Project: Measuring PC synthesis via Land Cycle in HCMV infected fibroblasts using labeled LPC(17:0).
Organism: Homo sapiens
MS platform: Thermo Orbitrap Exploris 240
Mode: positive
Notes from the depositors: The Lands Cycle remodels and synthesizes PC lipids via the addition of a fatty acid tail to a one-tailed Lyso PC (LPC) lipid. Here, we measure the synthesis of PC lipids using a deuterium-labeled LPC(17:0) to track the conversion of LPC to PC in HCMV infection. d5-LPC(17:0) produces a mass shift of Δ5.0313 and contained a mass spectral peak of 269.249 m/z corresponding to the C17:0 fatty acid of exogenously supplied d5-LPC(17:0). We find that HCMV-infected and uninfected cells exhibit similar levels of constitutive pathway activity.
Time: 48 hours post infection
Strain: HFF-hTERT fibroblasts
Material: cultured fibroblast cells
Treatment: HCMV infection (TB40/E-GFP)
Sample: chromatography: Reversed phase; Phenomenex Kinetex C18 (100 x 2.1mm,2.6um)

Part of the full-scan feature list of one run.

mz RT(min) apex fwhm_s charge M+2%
732.547 4.29 2.2e5 11 - -
549.278 4.29 1.3e5 18 - -
1237.214 4.29 9.7e4 14 - -
552.411 4.29 9.2e4 16 2 -
551.351 4.29 8.8e4 13 - -
504.299 4.29 8.6e4 16 - -
1406.356 4.30 5.0e5 13 1 50
520.340 4.30 1.9e5 19 - -
485.376 4.30 1.7e5 9 2 -
386.277 4.30 1.0e5 17 - -
1064.349 4.30 9.7e4 11 - -
512.275 4.30 9.5e4 10 - -
502.373 4.30 9.4e4 17 - -
508.340 4.31 9.3e5 21 - -
828.250 4.31 5.2e5 11 - -
490.293 4.31 2.2e5 14 1 -
627.932 4.31 8.9e4 9 2 -
493.889 4.32 3.9e5 9 2 -
466.293 4.32 3.4e5 16 1 -
513.371 4.32 3.0e5 21 1 -
479.067 4.32 2.8e5 12 1 86
488.275 4.32 2.0e5 15 - -
502.402 4.32 1.5e5 3 2 -
1411.311 4.32 1.2e5 13 1 54
1256.388 4.32 9.3e4 8 - -
512.003 4.32 8.6e4 8 3 -
986.771 4.32 8.3e4 11 - -
833.205 4.33 1.8e5 11 1 -
325.274 4.33 1.3e5 14 - -
636.947 4.33 8.7e4 13 - -
644.495 4.35 3.8e5 11 - -
554.288 4.35 3.5e5 14 - -
688.521 4.35 3.5e5 10 1 -
509.343 4.35 3.0e5 19 - -
829.253 4.35 2.2e5 11 - -
372.159 4.35 2.2e5 11 - -
536.908 4.35 1.7e5 9 2 -
545.923 4.35 1.1e5 8 - -
724.440 4.35 9.0e4 16 - -
733.550 4.35 8.6e4 12 - -
360.363 4.36 2.5e5 13 - -
670.950 4.36 8.9e4 11 - -
540.681 4.37 8.5e4 8 - -
313.274 4.38 1.4e5 23 - -
679.463 4.38 1.1e5 10 - -
572.335 4.39 3.1e5 11 1 -
478.387 4.39 2.9e5 9 2 -
552.270 4.39 2.2e5 13 1 -
596.335 4.39 1.3e5 13 - -
390.170 4.39 1.2e5 10 - -
389.269 4.39 1.2e5 13 - -
576.270 4.39 1.2e5 12 - -
614.484 4.39 1.0e5 35 - -
528.309 4.40 5.8e5 15 - -
530.288 4.40 5.7e5 13 1 -
600.468 4.40 5.5e5 9 1 7
228.232 4.40 4.6e5 15 1 -
311.179 4.40 3.6e5 15 1 -
486.900 4.40 2.7e5 8 2 -
645.498 4.40 1.5e5 10 - -
545.421 4.40 1.5e5 18 - -
555.291 4.40 1.3e5 13 - -
570.355 4.40 1.2e5 17 1 -
569.308 4.40 1.1e5 13 - -
972.792 4.40 1.0e5 8 1 -
548.335 4.40 9.5e4 8 - -
546.692 4.40 9.5e4 9 - -
400.342 4.40 9.4e4 13 - -
636.445 4.40 8.5e4 14 - -
575.370 4.40 8.3e4 4 - -
541.016 4.40 8.3e4 7 - -
550.291 4.41 2.3e5 15 - -
679.965 4.41 8.2e4 13 - -
522.910 4.42 9.9e4 9 2 -
529.312 4.44 1.7e5 16 - -
572.273 4.44 9.7e4 15 - -
556.442 4.45 5.4e5 10 1 -
387.290 4.45 2.1e5 14 - -
531.423 4.45 9.3e4 9 2 -
551.294 4.45 9.2e4 14 - -
416.295 4.46 1.3e5 12 1 -
549.416 4.46 1.3e5 8 2 -
574.252 4.47 1.0e5 14 - -
337.156 4.48 1.4e5 11 - -
663.961 4.48 8.5e4 6 2 -
808.216 4.49 1.3e5 14 2 -
512.416 4.50 5.1e5 11 1 -
296.295 4.50 1.8e5 12 - -
536.335 4.50 1.2e5 13 - -
1598.397 4.50 9.8e4 11 1 69
451.363 4.50 9.8e4 10 - -
672.474 4.50 9.7e4 11 1 -
346.332 4.51 2.4e5 15 - -
399.358 4.51 1.3e5 12 - -
588.439 4.51 8.8e4 17 - -
706.453 4.51 8.7e4 11 - -
580.361 4.52 1.2e5 14 - -
468.390 4.53 3.7e5 10 1 -
570.376 4.53 9.8e4 8 3 -
529.918 4.54 3.5e5 7 2 -
538.431 4.54 3.1e5 8 2 -
581.450 4.54 2.4e5 11 2 -
715.493 4.54 1.2e5 10 2 -
599.055 4.54 8.3e4 8 3 -
424.363 4.55 3.4e5 9 - -
402.394 4.55 2.3e5 12 1 -
672.976 4.55 1.0e5 11 - -
706.979 4.55 9.1e4 9 2 -
464.868 4.55 8.4e4 8 - -
572.936 4.56 1.5e5 8 2 -
574.442 4.56 8.3e4 14 2 -
325.235 4.57 3.8e5 9 1 -
285.242 4.57 3.3e5 9 1 -
454.293 4.57 1.2e5 16 - -
514.415 4.58 2.1e5 6 2 -
1021.295 4.58 1.7e5 8 - -
811.651 4.58 1.4e5 6 - -
1044.850 4.58 1.1e5 6 1 -
699.990 4.58 9.4e4 11 2 -
483.272 4.58 8.8e4 45 - -
1367.285 4.59 6.7e5 14 1 36
556.304 4.59 2.0e5 9 - -
578.437 4.59 1.5e5 8 2 -
828.250 4.60 7.7e5 8 1 17
648.424 4.60 5.8e5 13 1 -
608.392 4.60 5.6e5 11 - -
527.387 4.60 4.9e5 15 1 -
546.356 4.60 4.2e5 14 1 -
833.206 4.60 4.1e5 8 1 16
522.928 4.60 4.0e5 6 2 -
524.335 4.60 3.8e5 9 1 -
363.290 4.60 2.8e5 10 - -
363.311 4.60 2.4e5 8 1 -
531.442 4.60 2.3e5 6 2 -
409.187 4.60 2.3e5 55 - -
501.371 4.60 2.2e5 10 - -
380.337 4.60 2.2e5 8 1 -
594.377 4.60 1.8e5 13 1 -
365.193 4.60 1.4e5 9 - -
558.939 4.60 1.1e5 6 2 -
708.504 4.60 1.1e5 13 2 -
758.511 4.60 1.1e5 7 2 -
570.458 4.60 1.0e5 33 - -
286.310 4.60 9.8e4 11 - -
598.351 4.60 9.6e4 8 - -
696.445 4.60 9.0e4 14 - -
425.367 4.60 8.4e4 8 - -
343.212 4.61 2.2e5 8 - -
444.332 4.61 1.5e5 8 - -
594.396 4.61 1.2e5 6 3 -
1370.295 4.61 1.0e5 8 - -
482.405 4.61 9.4e4 29 - -
752.024 4.61 9.1e4 11 - -
504.309 4.62 7.4e5 10 1 6
339.289 4.62 5.3e5 11 1 -
524.273 4.62 2.9e5 12 - -
567.452 4.62 2.1e5 6 2 -
251.047 4.62 1.1e5 9 - -
904.237 4.62 1.1e5 7 1 -
480.309 4.63 1.1e6 11 1 5
502.291 4.63 6.5e5 11 - -
336.326 4.63 3.0e5 9 - -
548.273 4.63 1.9e5 11 1 -
609.396 4.63 1.8e5 12 - -
311.185 4.63 1.3e5 8 - -
269.138 4.63 1.0e5 7 - -
624.970 4.63 9.0e4 11 - -
743.009 4.63 8.5e4 8 2 -
385.259 4.65 1.7e5 8 - -
281.248 4.65 8.7e4 13 - -
319.284 4.66 3.4e5 9 1 -
904.739 4.66 1.3e5 9 - -
321.240 4.66 1.1e5 15 - -
584.328 4.66 1.1e5 8 - -
503.294 4.67 1.8e5 11 - -
624.468 4.67 1.2e5 9 1 -
601.335 4.68 1.4e5 8 - -
213.037 4.68 9.2e4 10 - -
589.736 4.68 9.1e4 6 3 -
336.311 4.68 8.6e4 8 - -
608.965 4.69 1.4e5 5 2 -
751.522 4.69 1.3e5 9 1 -
341.305 4.69 1.1e5 11 - -
574.460 4.70 5.0e5 5 2 -
617.479 4.70 2.8e5 8 2 -
565.947 4.70 2.4e5 6 2 -
623.317 4.70 2.2e5 8 1 -
271.095 4.70 1.0e5 9 - -
645.299 4.70 8.5e4 8 - -
1554.372 4.71 3.9e5 14 1 44
583.324 4.71 3.3e5 8 - -
241.068 4.71 3.1e5 9 - -
622.408 4.71 3.0e5 16 1 -
607.458 4.71 1.3e5 6 2 -
1559.326 4.71 1.3e5 6 1 -
883.707 4.71 1.1e5 14 - -
500.897 4.71 8.9e4 6 2 -
1020.292 4.72 3.3e5 7 1 23
275.258 4.72 2.1e5 9 1 -
414.358 4.72 1.8e5 11 1 -
352.321 4.72 1.3e5 9 1 -
618.415 4.72 8.4e4 9 3 -
567.471 4.73 3.5e5 5 2 -
1025.247 4.73 1.4e5 7 1 25
744.533 4.73 1.3e5 7 2 -
558.957 4.74 2.5e5 6 2 -
303.232 4.74 1.7e5 13 1 -
552.306 4.74 1.3e5 8 - -
882.224 4.74 8.5e4 11 2 -
314.342 4.75 2.8e5 8 1 -
620.392 4.75 1.9e5 20 - -
603.481 4.75 1.4e5 6 2 -
574.350 4.75 1.1e5 12 - -
312.363 4.75 1.1e5 10 - -
646.500 4.75 9.5e4 7 2 -
532.304 4.76 1.7e5 9 1 -
613.754 4.76 9.6e4 5 3 -
787.551 4.77 9.8e4 10 2 -
389.305 4.77 9.0e4 10 - -
550.350 4.78 4.9e5 9 1 -
634.408 4.78 3.4e5 16 1 -
508.304 4.78 2.7e5 8 1 -
530.324 4.78 2.6e5 9 1 -
297.091 4.78 1.7e5 11 - -
530.286 4.78 1.6e5 8 1 -
242.248 4.78 9.5e4 9 - -
636.424 4.79 3.4e5 15 - -
367.284 4.79 1.5e5 9 - -
1212.334 4.79 1.4e5 9 1 36
526.431 4.79 1.3e5 32 - -
660.497 4.79 1.1e5 11 2 -
438.379 4.79 9.2e4 23 - -
430.389 4.80 2.7e5 7 1 -
355.070 4.80 2.6e5 13 1 25
279.232 4.80 1.3e5 15 - -
526.315 4.80 1.1e5 18 1 -
710.461 4.80 1.0e5 11 - -
780.562 4.80 1.0e5 7 - -
596.492 4.80 8.9e4 5 2 -
642.434 4.80 8.5e4 10 3 -
636.479 4.81 1.7e5 6 2 -
325.159 4.81 1.0e5 9 - -
823.579 4.81 9.2e4 8 - -
610.489 4.82 5.7e5 5 2 -
518.324 4.82 1.5e5 9 1 -
696.526 4.82 1.5e5 11 - -
644.995 4.82 1.2e5 3 2 -
588.458 4.82 1.0e5 4 2 -
552.267 4.82 8.8e4 9 - -
653.507 4.83 3.4e5 8 2 -
601.976 4.83 1.6e5 5 2 -
637.427 4.83 1.5e5 11 - -
351.251 4.83 1.5e5 9 - -
545.439 4.83 1.4e5 4 2 -
548.371 4.83 1.2e5 14 1 -
329.269 4.83 1.2e5 8 - -
372.290 4.83 1.0e5 9 - -
540.306 4.83 9.9e4 6 - -
536.926 4.83 9.4e4 4 2 -
866.597 4.84 8.3e4 6 - -
662.439 4.86 6.2e5 15 1 -
651.293 4.86 1.7e5 61 - -
666.434 4.86 1.3e5 9 - -
506.324 4.86 1.1e5 8 - -
804.605 4.86 1.1e5 7 1 -
781.063 4.86 9.8e4 10 - -
955.766 4.86 8.8e4 6 - -
603.499 4.87 4.1e5 5 2 -
613.424 4.87 1.1e5 9 - -
400.379 4.87 9.5e4 8 - -
639.510 4.88 2.0e5 4 2 -
594.986 4.88 1.7e5 5 2 -
683.030 4.88 9.8e4 7 - -
666.788 4.88 8.6e4 6 - -
490.291 4.89 2.3e5 7 1 -
350.278 4.89 1.8e5 6 - -
420.332 4.89 1.1e5 7 - -
697.028 4.89 1.0e5 5 2 -
824.081 4.89 9.3e4 9 - -
773.572 4.89 8.5e4 5 2 -
760.579 4.90 2.1e5 6 1 -
339.251 4.90 1.5e5 8 - -
665.500 4.90 1.3e5 6 2 -
473.340 4.90 1.2e5 7 - -
333.300 4.90 1.0e5 26 - -
350.327 4.90 8.9e4 8 - -
537.369 4.91 7.1e5 8 1 -
514.381 4.91 4.9e5 9 - -
280.263 4.91 2.9e5 8 1 -
312.290 4.91 2.2e5 10 - -
732.554 4.91 1.4e5 11 2 -
438.298 4.91 1.4e5 9 1 -
328.296 4.91 1.4e5 8 1 -
299.258 4.91 1.1e5 8 - -
632.521 4.91 1.1e5 6 2 -
678.434 4.91 9.7e4 11 1 -
605.356 4.91 9.4e4 8 - -
701.477 4.91 8.9e4 7 - -
638.403 4.91 8.9e4 10 - -
468.309 4.92 4.6e5 8 1 -
716.552 4.92 4.0e5 6 1 -
535.076 4.92 3.6e5 7 - -
689.536 4.92 2.8e5 8 2 -
698.461 4.92 2.6e5 9 1 -
344.316 4.92 2.3e5 8 1 -
494.324 4.92 1.4e5 11 1 -
627.440 4.92 1.3e5 8 - -
816.589 4.92 1.1e5 9 2 -
588.959 4.92 8.9e4 5 - -
667.471 4.92 8.8e4 13 1 -
646.518 4.93 6.2e5 5 2 -
652.445 4.93 2.2e5 9 - -
638.004 4.93 1.4e5 4 2 -
661.491 4.93 8.6e4 7 - -
758.529 4.93 8.6e4 8 - -
631.477 4.93 8.5e4 11 2 -
681.023 4.94 1.3e5 5 2 -
512.273 4.94 1.1e5 9 - -
672.526 4.96 4.9e5 6 1 -
533.078 4.96 3.5e5 7 1 -
283.263 4.96 2.0e5 9 - -
482.360 4.96 1.8e5 7 1 -
390.314 4.96 1.8e5 6 - -
581.468 4.96 1.7e5 4 2 -
297.160 4.96 1.6e5 49 - -
622.502 4.96 1.6e5 4 - -
660.424 4.96 1.3e5 9 - -
237.221 4.96 1.0e5 8 - -
680.450 4.96 1.0e5 6 - -
477.264 4.96 9.3e4 6 - -
852.618 4.96 9.2e4 4 2 -
655.471 4.96 9.0e4 11 - -
794.558 4.96 8.9e4 4 - -
624.989 4.96 8.7e4 4 - -
956.768 4.96 8.5e4 11 - -
480.345 4.96 8.5e4 11 - -
628.500 4.97 5.2e5 6 1 -
724.476 4.97 2.3e5 8 - -
631.015 4.97 1.8e5 4 2 -
675.538 4.97 1.5e5 6 2 -
770.599 4.97 1.0e5 11 - -
658.510 4.97 8.6e4 9 - -
639.528 4.98 4.7e5 4 2 -
268.263 4.98 2.5e5 6 - -
245.226 4.98 1.6e5 8 - -
768.583 4.98 1.2e5 15 - -
308.256 4.98 1.1e5 6 - -
398.307 4.98 1.0e5 8 - -
694.521 4.98 1.0e5 6 2 -
300.290 4.98 1.0e5 7 - -
568.748 4.98 9.7e4 4 3 -
263.237 4.99 4.1e5 8 1 -
337.274 4.99 2.2e5 8 - -
870.298 4.99 1.1e5 6 1 -
377.266 5.01 8.5e5 7 1 -
355.283 5.01 3.9e5 14 - -
259.242 5.01 3.5e5 8 1 -
725.565 5.01 2.5e5 8 2 -
372.311 5.01 1.7e5 7 - -
427.303 5.01 1.6e5 7 - -
306.251 5.01 1.5e5 9 - -
287.237 5.01 1.4e5 8 - -
654.434 5.01 1.0e5 9 - -
338.277 5.01 8.9e4 5 - -
682.546 5.02 5.3e5 4 2 -
500.395 5.02 1.5e5 20 - -
665.520 5.02 9.5e4 4 2 -
668.006 5.02 9.0e4 3 - -
584.473 5.03 6.0e5 6 1 -
381.298 5.03 2.2e5 7 - -
674.033 5.03 2.0e5 4 2 -
624.487 5.03 1.1e5 4 - -
305.248 5.04 5.2e5 11 - -
464.314 5.04 9.7e4 12 - -
574.387 5.04 8.4e4 11 - -
695.469 5.04 8.3e4 15 - -
427.389 5.06 2.7e5 7 1 -
674.463 5.06 2.4e5 6 1 -
536.371 5.06 2.3e5 11 - -
554.322 5.06 2.2e5 8 - -
324.326 5.06 1.9e5 6 - -
667.044 5.06 1.7e5 4 - -
592.766 5.06 1.2e5 4 3 -
769.085 5.06 1.0e5 8 - -
897.688 5.06 9.3e4 4 - -
653.452 5.06 8.8e4 11 - -
540.447 5.07 6.1e5 6 1 -
532.340 5.07 5.3e5 8 1 -
675.557 5.07 3.6e5 4 2 -
508.376 5.07 1.9e5 9 - -
391.321 5.07 1.8e5 6 - -
576.303 5.07 1.1e5 7 - -
744.523 5.07 9.2e4 4 - -
382.441 5.07 8.9e4 4 - -
677.458 5.08 6.5e5 11 - -
533.502 5.08 4.0e5 5 1 -
617.497 5.08 2.4e5 4 2 -
694.465 5.08 2.0e5 8 - -
690.471 5.08 1.8e5 17 - -
711.567 5.08 1.4e5 3 2 -
